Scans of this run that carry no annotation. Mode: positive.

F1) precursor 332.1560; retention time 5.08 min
105.036 20
106.039 2
149.062 100
150.066 10
330.247 1

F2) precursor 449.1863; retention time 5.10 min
107.089 4
109.068 5
121.104 4
139.115 6
149.062 7
171.108 4
189.114 4
215.026 5
229.075 16
241.147 6
271.212 13
333.103 17
351.224 4
391.217 5
447.206 4
447.252 17
447.283 16
449.187 100

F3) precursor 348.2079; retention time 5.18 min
69.037 4
81.072 2
105.037 9
106.041 3
113.062 100
114.066 6
121.031 31
121.105 3
122.034 4
131.087 2
139.115 2
149.063 32
159.119 3
165.058 43
166.063 4
215.029 4
300.182 2
346.253 4

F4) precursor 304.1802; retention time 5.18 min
95.089 5
105.036 11
113.062 100
114.065 7
121.028 4
123.118 4
156.104 4
172.136 4
174.080 4
179.005 5
184.138 13
197.014 5
215.027 6
258.174 6

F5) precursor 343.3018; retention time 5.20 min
85.105 1
95.088 1
105.035 15
106.040 1
109.105 2
149.063 1
163.078 15
164.082 1
183.178 6
240.236 100
241.240 15
242.243 2

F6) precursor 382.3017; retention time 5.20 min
85.066 5
95.086 5
121.106 4
123.118 4
133.105 6
149.062 4
163.080 6
196.173 52
197.016 6
197.160 7
209.121 4
226.148 100
227.150 10
323.148 5
363.215 4
380.257 5
380.292 4
382.301 67

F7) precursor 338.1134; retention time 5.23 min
97.067 19
105.036 39
105.073 21
109.103 20
121.102 18
125.061 20
133.102 29
149.063 53
157.106 18
179.007 18
197.017 21
215.030 40
247.093 16
285.068 16
336.191 17
336.233 17
336.253 21
338.113 100

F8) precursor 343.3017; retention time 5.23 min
71.088 2
95.049 2
95.086 2
105.035 45
106.039 3
109.103 2
121.068 2
123.082 2
123.120 3
147.082 2
149.061 3
163.079 42
164.084 4
165.081 2
183.178 6
209.063 2
240.236 100
241.240 13

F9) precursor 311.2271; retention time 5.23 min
81.072 6
91.058 5
105.036 58
107.086 6
109.068 5
133.104 8
137.062 7
147.122 9
149.063 100
149.099 7
157.105 5
179.110 6
195.189 12
215.028 6
249.187 6
257.196 5
309.208 8
309.258 14

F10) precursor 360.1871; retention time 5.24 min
105.036 73
105.072 6
106.040 7
121.032 4
121.104 5
123.084 4
133.105 7
135.085 4
147.119 5
149.064 14
153.094 4
163.055 5
163.079 100
164.082 12
165.091 5
167.110 10
195.107 4
209.063 11

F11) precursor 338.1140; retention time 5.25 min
105.035 78
119.090 18
121.032 17
121.103 18
133.103 19
135.121 25
149.062 88
149.099 21
179.008 20
197.017 36
215.026 63
245.071 17
335.191 17
336.192 100
336.227 79
338.116 91

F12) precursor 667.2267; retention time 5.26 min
169.105 4
227.147 6
287.169 4
335.188 12
335.224 14
337.111 100
338.113 20
351.188 3
353.105 90
353.234 4
354.110 20
355.111 3
369.204 3
489.224 4
549.240 10
609.263 14
610.268 5
665.417 4

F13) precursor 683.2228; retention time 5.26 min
337.110 21
338.115 13
351.219 8
353.105 100
353.202 6
353.237 10
354.110 20
355.118 4
355.253 4
365.141 26
366.145 22
367.122 6
367.211 3
369.201 5
371.193 2
387.173 7
388.185 2
389.226 10

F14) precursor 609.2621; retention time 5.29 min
143.087 11
169.101 6
227.145 27
309.150 8
337.110 23
337.204 6
369.175 10
387.174 14
429.195 11
489.216 32
490.220 8
549.242 71
550.242 23
551.239 8
606.410 10
607.321 11
607.392 11
609.259 100

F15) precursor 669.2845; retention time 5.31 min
169.105 13
227.147 19
228.148 5
287.172 5
309.150 4
337.108 10
353.107 6
353.200 4
369.172 4
409.171 9
429.197 9
489.216 17
549.240 28
550.240 7
609.261 56
610.268 19
611.261 4
669.285 100

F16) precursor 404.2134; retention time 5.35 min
83.051 3
85.029 4
91.055 3
93.072 21
103.041 2
105.041 3
105.072 100
106.075 6
111.046 5
119.051 4
121.067 79
122.072 4
129.055 11
131.085 2
147.068 7
171.057 2
365.167 3
383.181 7

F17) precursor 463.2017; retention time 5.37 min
109.068 2
125.098 1
147.119 2
153.093 2
175.150 2
227.132 2
233.081 3
243.087 4
245.143 2
261.113 2
347.115 19
348.120 2
389.221 1
460.295 1
460.339 2
461.258 6
461.337 2
463.201 100

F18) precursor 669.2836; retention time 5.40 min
169.104 7
227.145 15
337.110 21
337.238 9
353.233 17
355.253 23
369.172 7
371.217 18
389.227 7
429.196 10
489.218 21
490.224 7
549.240 32
550.244 8
609.259 50
610.271 22
667.340 7
669.282 100

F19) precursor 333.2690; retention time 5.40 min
81.072 5
93.072 4
95.087 4
97.103 3
105.036 23
107.088 4
109.102 6
121.104 5
125.099 2
135.082 2
135.119 4
139.117 3
149.062 100
150.066 11
207.058 2
219.058 5
237.070 3
279.240 2

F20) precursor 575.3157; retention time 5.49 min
125.097 10
171.107 6
189.115 10
199.099 12
213.118 7
227.131 29
228.133 7
245.142 7
261.114 87
262.114 11
335.093 13
337.110 100
338.113 22
365.143 30
369.199 7
385.196 7
387.206 7
573.314 7

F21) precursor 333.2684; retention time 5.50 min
81.073 5
83.088 2
93.072 3
95.050 3
95.088 8
105.036 28
106.038 4
107.087 3
109.103 4
121.105 4
141.092 3
149.062 100
149.135 3
150.065 10
181.161 3
215.027 3
261.226 3
279.238 4

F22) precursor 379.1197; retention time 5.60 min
105.035 7
105.071 4
109.101 5
120.081 13
121.084 4
146.058 5
147.113 5
149.012 4
149.062 18
159.114 4
166.090 4
193.124 5
215.027 4
215.132 10
245.071 4
265.147 4
377.233 9
379.120 100

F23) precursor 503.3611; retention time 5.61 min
95.087 2
97.104 2
109.104 2
119.086 1
121.104 2
125.098 2
149.063 2
219.137 1
249.181 2
259.085 2
261.113 5
262.114 2
267.158 2
500.322 2
501.254 3
501.289 6
501.343 11
503.360 100

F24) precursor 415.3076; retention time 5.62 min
83.086 2
95.052 3
95.089 2
121.102 3
153.098 2
185.065 3
203.068 2
241.080 2
371.212 2
413.296 12
415.309 100

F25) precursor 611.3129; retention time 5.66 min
133.087 3
189.115 2
197.079 3
211.098 5
213.116 3
227.129 5
267.160 4
337.107 6
385.195 2
415.242 2
423.203 21
424.201 5
437.220 8
438.220 2
608.319 2
608.415 2
609.335 9
611.312 100

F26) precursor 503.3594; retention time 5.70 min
105.035 2
109.103 2
137.098 2
147.119 2
165.093 2
179.108 2
263.083 2
371.220 2
381.152 2
399.151 9
417.169 6
435.174 4
500.188 2
500.267 3
500.366 2
501.288 7
501.343 19
503.361 100

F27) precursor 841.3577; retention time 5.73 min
222.138 2
279.176 5
280.179 2
339.199 7
340.202 4
399.223 3
541.251 2
601.270 3
602.273 2
661.290 5
662.294 2
721.312 12
722.318 4
723.311 2
781.337 34
782.339 14
783.338 4
841.358 100

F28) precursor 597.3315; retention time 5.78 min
105.036 6
189.112 5
211.100 9
227.130 6
245.075 5
247.089 6
283.152 6
337.110 15
338.107 5
338.241 5
365.134 5
371.213 6
372.216 5
407.061 9
409.224 13
594.353 9
595.353 100
597.336 56

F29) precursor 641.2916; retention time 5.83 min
227.130 56
228.135 5
245.070 8
263.082 24
295.230 5
301.101 8
319.114 3
337.109 8
337.240 4
371.212 5
415.170 14
453.184 72
454.187 21
455.191 4
471.194 36
472.197 6
639.333 3
641.291 100

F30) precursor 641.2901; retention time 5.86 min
189.113 8
227.130 78
228.133 10
245.072 10
263.083 29
295.231 10
331.193 8
335.225 8
337.110 14
337.237 11
371.214 12
415.169 12
453.184 77
454.186 18
471.195 40
472.199 11
639.345 9
641.291 100

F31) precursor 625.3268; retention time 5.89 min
310.182 1
331.954 1
393.972 3
413.982 2
415.976 2
455.990 2
475.996 3
477.995 4
478.994 1
540.011 10
541.016 2
558.022 4
622.035 100
623.038 26
625.326 3

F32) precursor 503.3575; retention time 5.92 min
105.036 8
107.086 4
109.104 5
119.086 4
121.101 4
173.138 4
261.113 6
277.219 4
339.219 8
351.185 4
353.216 5
369.195 9
371.216 5
387.209 4
487.348 4
500.328 7
501.340 58
503.359 100

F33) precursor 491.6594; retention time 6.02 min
105.035 41
106.038 3
149.061 63
150.064 6
179.003 4
184.075 18
197.014 7
215.024 11
267.056 7
285.066 8
334.099 100
335.102 13
345.067 3
371.083 13
372.086 3
389.094 9
475.110 31
476.113 8

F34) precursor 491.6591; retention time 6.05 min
105.035 41
106.038 3
149.061 62
150.064 6
179.003 4
184.075 5
197.013 7
215.024 10
267.056 7
285.066 9
334.099 100
335.102 12
345.067 3
371.083 14
372.086 3
389.094 9
475.110 29
476.113 9

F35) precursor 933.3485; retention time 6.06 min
451.040 2
469.051 7
470.055 2
619.230 100
620.232 36
621.232 10
622.233 2
623.224 1
637.240 11
638.242 4
639.242 1
660.257 1

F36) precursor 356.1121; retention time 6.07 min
95.051 2
105.035 44
106.038 2
119.050 10
149.061 100
150.063 4
160.991 2
163.029 2
179.003 3
197.014 8
215.024 12
267.054 3
285.065 3
311.081 5

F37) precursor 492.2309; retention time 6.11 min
104.109 12
105.035 63
149.061 75
184.074 54
215.024 10
285.065 15
326.166 24
326.668 8
334.099 100
335.102 9
335.173 18
355.217 30
371.083 13
373.228 63
374.232 11
389.092 8
391.239 16
475.109 22

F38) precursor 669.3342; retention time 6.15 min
261.104 4
275.117 3
337.107 5
337.208 3
338.111 2
353.201 9
355.219 11
359.221 2
369.197 4
371.213 36
372.216 8
373.228 100
374.232 15
389.223 10
391.238 29
392.241 6
667.311 4
669.333 14

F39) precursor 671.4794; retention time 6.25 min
233.079 3
247.085 6
261.102 5
337.107 6
338.109 4
339.252 7
353.202 4
355.217 22
356.223 4
371.212 13
372.217 4
373.228 100
374.231 20
391.238 35
392.240 7
669.335 8
669.465 5
671.481 23

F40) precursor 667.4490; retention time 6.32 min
215.059 13
229.075 21
233.070 30
247.085 42
248.089 6
337.105 29
337.237 14
351.122 38
352.123 9
353.201 24
369.193 11
371.212 100
372.214 23
373.226 11
389.223 31
511.165 9
525.183 15
667.445 13

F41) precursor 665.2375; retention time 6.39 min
149.061 1
329.199 1
333.201 1
335.221 2
337.105 69
337.235 2
338.109 15
339.114 1
351.120 100
352.124 21
353.130 2
353.202 2
369.196 2
371.212 6
372.216 2
389.219 2
663.335 1
663.434 2

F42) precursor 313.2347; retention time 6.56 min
93.071 2
95.050 1
95.086 2
97.066 1
105.034 37
106.036 1
107.086 2
109.102 2
111.045 2
125.060 7
135.082 1
139.075 1
149.060 100
150.064 5
247.206 1
251.201 1
275.198 1
313.234 13

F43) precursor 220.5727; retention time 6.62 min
77.039 9
95.050 17
105.035 89
106.043 5
117.002 4
150.984 17
160.992 13
168.996 9
179.002 40
197.012 67
198.015 5
215.021 100
216.025 11

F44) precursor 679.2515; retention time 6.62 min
335.217 3
337.104 100
338.107 18
339.110 3
365.135 61
366.139 13
367.142 2

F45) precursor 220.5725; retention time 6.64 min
77.040 10
95.049 13
105.036 80
150.984 20
160.990 14
179.002 40
184.007 5
197.011 60
215.024 100

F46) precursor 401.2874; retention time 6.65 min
105.035 17
107.085 5
149.059 15
163.075 18
197.011 5
215.022 17
329.201 6
345.197 5
399.271 27
399.309 19
401.288 100

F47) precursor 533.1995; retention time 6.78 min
105.034 87
106.037 8
149.059 8
163.075 100
164.078 11
197.011 9
215.022 12
301.108 28
362.127 69
363.130 8
381.100 13
399.110 51
400.113 12
503.137 78
504.140 24
505.141 5
521.148 26
522.149 9

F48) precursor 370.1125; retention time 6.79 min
77.040 2
95.050 3
105.034 100
106.038 7
145.065 1
150.982 2
163.075 40
164.076 3
194.972 1
209.022 2
212.986 2
230.994 1
235.003 2
253.014 7
311.059 2
317.011 2
357.042 1
368.146 2

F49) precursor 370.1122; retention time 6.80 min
77.042 2
95.050 2
105.034 100
106.037 11
109.101 1
150.984 3
163.075 41
164.079 5
168.994 1
191.015 2
209.025 3
212.983 2
215.022 1
253.016 9
293.033 1
311.053 3
317.008 2
367.140 2

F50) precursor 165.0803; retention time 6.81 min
77.039 25
78.043 3
95.049 32
96.053 4
105.035 100
106.038 15
163.075 2

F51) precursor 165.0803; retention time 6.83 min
77.040 25
78.043 2
95.049 33
96.052 3
105.035 100
106.038 15
163.075 2

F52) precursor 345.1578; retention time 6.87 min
95.049 2
105.033 100
106.037 8
163.075 91
164.078 11

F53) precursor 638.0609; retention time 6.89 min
89.060 14
121.064 9
133.085 22
144.077 7
177.111 10
247.205 13
291.231 7
319.194 16
337.104 7
337.204 100
338.207 24
355.214 43
356.217 10
365.134 9
373.227 8
407.205 7
451.227 6
635.430 7

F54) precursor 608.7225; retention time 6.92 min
89.062 11
121.067 6
133.088 14
144.080 6
147.084 2
165.094 2
166.094 4
177.114 8
221.141 3
241.221 2
242.288 3
247.209 7
291.236 5
407.212 6
451.234 6
495.266 3
605.434 100
606.438 55

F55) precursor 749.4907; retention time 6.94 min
89.064 50
121.070 20
124.086 16
133.091 100
144.083 27
147.086 13
165.097 14
166.097 23
177.119 49
188.111 14
221.146 15
247.215 59
291.242 50
407.220 16
451.246 20
746.470 49
746.975 42
747.476 29

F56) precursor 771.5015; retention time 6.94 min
89.063 9
121.069 3
133.091 17
144.083 6
165.097 3
166.097 5
177.119 10
188.111 3
221.147 2
247.214 10
291.243 8
407.220 4
451.246 4
495.274 3
768.484 9
768.990 9
769.501 5
771.492 100

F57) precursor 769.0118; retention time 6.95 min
89.064 45
121.069 19
124.086 15
133.091 100
144.083 27
147.086 14
165.098 14
166.097 23
177.119 51
188.111 12
221.146 15
247.215 53
291.243 50
292.246 11
407.218 15
451.247 18
495.274 15
765.526 11

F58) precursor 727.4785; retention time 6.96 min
89.064 10
121.070 5
124.087 3
133.092 16
144.084 4
147.087 2
165.098 3
166.098 4
177.120 8
247.216 9
291.244 7
407.221 3
451.249 4
495.278 2
724.460 10
724.962 9
725.467 5
727.469 100

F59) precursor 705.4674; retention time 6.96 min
89.065 47
121.070 25
124.087 18
133.092 100
144.084 24
147.087 15
165.098 19
166.098 20
177.120 44
247.216 56
291.245 45
365.152 33
407.221 21
451.250 20
495.279 15
702.445 79
702.949 56
703.450 28

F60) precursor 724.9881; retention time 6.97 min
89.064 57
121.070 25
124.086 12
133.092 100
144.083 23
147.087 15
165.098 19
166.098 21
177.120 55
188.112 14
221.148 14
247.216 65
291.244 50
407.220 19
451.250 23
495.278 15
721.503 16
722.506 13

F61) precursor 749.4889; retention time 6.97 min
89.064 9
121.070 4
133.092 17
144.083 6
165.098 3
166.098 6
177.120 9
188.112 3
221.148 3
247.216 10
291.244 8
407.220 4
451.250 4
495.276 3
746.474 12
746.977 11
747.482 5
749.483 100

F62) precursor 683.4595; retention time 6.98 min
89.064 56
102.073 17
121.070 34
124.086 18
133.092 100
144.084 27
147.088 18
165.099 20
166.098 22
177.120 54
247.216 61
291.244 43
407.221 19
451.249 22
495.277 17
680.430 100
680.932 73
681.433 37

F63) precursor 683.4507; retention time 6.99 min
89.064 9
102.073 2
121.071 5
133.092 14
144.084 4
147.087 3
165.099 3
166.099 3
177.120 7
247.217 8
291.245 6
407.224 3
451.250 3
495.278 2
680.433 14
680.935 11
681.435 5
683.442 100

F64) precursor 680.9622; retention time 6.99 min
89.064 55
121.071 31
133.092 100
144.084 27
147.087 19
165.099 20
166.099 21
177.121 53
221.148 17
247.217 64
291.246 48
337.120 28
365.152 51
407.222 22
451.252 24
495.280 15
677.474 26
678.477 19

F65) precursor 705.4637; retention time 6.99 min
89.065 7
121.071 5
124.087 3
133.092 16
144.084 4
147.087 3
165.098 3
166.099 4
177.121 7
247.217 9
291.245 6
365.151 6
407.222 3
451.252 4
702.448 14
702.950 10
703.453 5
705.456 100

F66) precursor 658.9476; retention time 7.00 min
89.065 54
102.073 16
121.071 38
124.087 15
133.092 100
144.084 27
147.087 19
165.099 20
166.098 22
177.120 51
188.111 15
221.149 17
247.217 62
248.221 13
291.245 42
407.222 20
451.250 24
495.280 15

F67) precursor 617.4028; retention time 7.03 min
89.064 7
121.070 5
133.092 10
144.084 4
147.087 3
165.097 2
177.120 5
247.216 7
291.244 4
319.238 32
320.242 7
407.223 2
451.249 3
540.029 4
614.387 18
614.889 11
615.392 6
617.397 100

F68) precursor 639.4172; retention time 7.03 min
89.064 8
121.070 5
133.092 13
144.084 3
147.087 2
149.103 2
165.098 2
166.098 3
177.119 6
247.216 7
291.245 4
341.280 2
407.220 3
451.247 3
636.402 18
636.905 11
637.403 7
639.411 100

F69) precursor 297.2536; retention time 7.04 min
67.058 8
79.058 5
81.074 26
83.090 5
93.074 7
95.090 38
107.090 7
109.106 25
119.090 6
121.106 10
127.117 7
135.123 13
137.138 5
153.133 6
155.149 25
169.129 100
170.132 8
279.242 6

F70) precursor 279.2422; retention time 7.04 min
67.058 14
79.058 14
81.074 45
91.056 7
93.074 26
95.090 50
107.090 17
109.104 35
119.088 10
121.105 14
123.121 12
131.089 9
135.123 14
149.030 22
149.139 8
155.150 8
169.128 100
279.241 12

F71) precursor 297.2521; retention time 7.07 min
67.058 9
81.074 33
83.090 6
93.073 13
95.089 48
107.090 10
109.105 24
121.105 10
127.116 8
135.122 16
155.148 26
169.128 100
169.164 26
170.131 9
183.145 68
184.147 9
251.245 13
279.242 7

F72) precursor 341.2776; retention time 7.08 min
105.037 53
106.041 3
163.081 52
164.081 3
251.088 1
264.282 2
335.197 1
339.222 3
341.278 100

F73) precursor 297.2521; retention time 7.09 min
67.058 5
79.058 5
81.074 15
83.090 5
93.074 10
95.089 31
107.089 7
109.105 17
121.105 10
135.122 9
141.133 6
153.132 11
169.128 8
169.164 32
170.168 4
183.144 100
184.148 11
251.246 17

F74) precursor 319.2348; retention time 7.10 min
105.039 8
109.108 5
149.063 11
150.067 5
151.072 7
151.103 5
161.068 6
183.084 6
183.145 4
184.143 5
203.062 4
251.088 9
277.103 4
317.214 14
319.237 100

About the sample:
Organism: Homo sapiens
Mass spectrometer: maXis
Preparation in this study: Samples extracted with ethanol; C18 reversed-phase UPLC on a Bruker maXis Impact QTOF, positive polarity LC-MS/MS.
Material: oral cavity swab
Clinical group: healthy late preterm infant
Method: C18 RP-UPLC maXis Impact positive mode
MassIVE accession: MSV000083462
